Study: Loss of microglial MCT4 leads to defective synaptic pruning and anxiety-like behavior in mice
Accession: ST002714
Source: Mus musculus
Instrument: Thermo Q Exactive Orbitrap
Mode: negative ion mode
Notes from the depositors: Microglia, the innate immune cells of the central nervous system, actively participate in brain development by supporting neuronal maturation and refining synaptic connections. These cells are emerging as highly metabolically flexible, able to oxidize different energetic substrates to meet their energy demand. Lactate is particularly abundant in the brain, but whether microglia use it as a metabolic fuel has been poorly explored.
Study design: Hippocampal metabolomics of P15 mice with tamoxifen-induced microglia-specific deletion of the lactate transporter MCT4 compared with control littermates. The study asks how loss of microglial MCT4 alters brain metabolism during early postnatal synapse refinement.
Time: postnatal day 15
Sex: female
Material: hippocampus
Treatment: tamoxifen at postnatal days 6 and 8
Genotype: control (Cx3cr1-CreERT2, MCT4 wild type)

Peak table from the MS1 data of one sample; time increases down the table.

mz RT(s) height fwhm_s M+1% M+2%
504.945 110 1.8e4 2 - -
336.902 110 1.7e4 4 - -
518.960 110 1.7e4 2 - -
275.930 110 1.6e4 6 - -
161.936 110 1.6e4 4 - -
552.330 110 1.6e4 3 - -
366.928 110 1.5e4 3 - -
298.121 110 1.4e4 5 - -
116.948 110 1.3e4 6 - -
148.918 110 1.3e4 4 - -
371.083 110 1.3e4 12 - -
251.112 110 1.2e4 12 - -
232.869 110 1.1e4 5 - -
394.960 110 1.1e4 3 - -
486.972 110 1.1e4 2 - -
242.943 110 1.1e4 4 - -
515.020 110 1.1e4 4 - -
538.315 110 9.8e3 2 - -
410.986 110 9.8e3 5 - -
104.927 110 9.8e3 5 - -
272.938 110 9.5e3 3 - -
133.941 110 9.2e3 2 - -
472.972 110 9.1e3 4 - -
100.039 110 9.0e3 3 - -
326.880 110 8.0e3 4 - -
313.114 110 5.2e4 8 - -
162.933 110 4.8e4 5 - -
191.983 110 3.1e4 4 - -
100.932 110 2.2e4 7 - -
471.975 110 1.1e4 4 - -
269.175 110 1.0e4 4 - -
487.987 110 9.3e3 3 - -
452.278 110 9.3e3 5 - -
147.920 110 9.1e3 3 - -
149.943 110 8.3e3 9 - -
225.061 111 6.9e4 2 - -
125.899 111 5.2e4 10 - -
309.153 111 2.7e4 2 - -
178.947 111 2.0e4 4 - -
242.985 111 1.8e4 19 - -
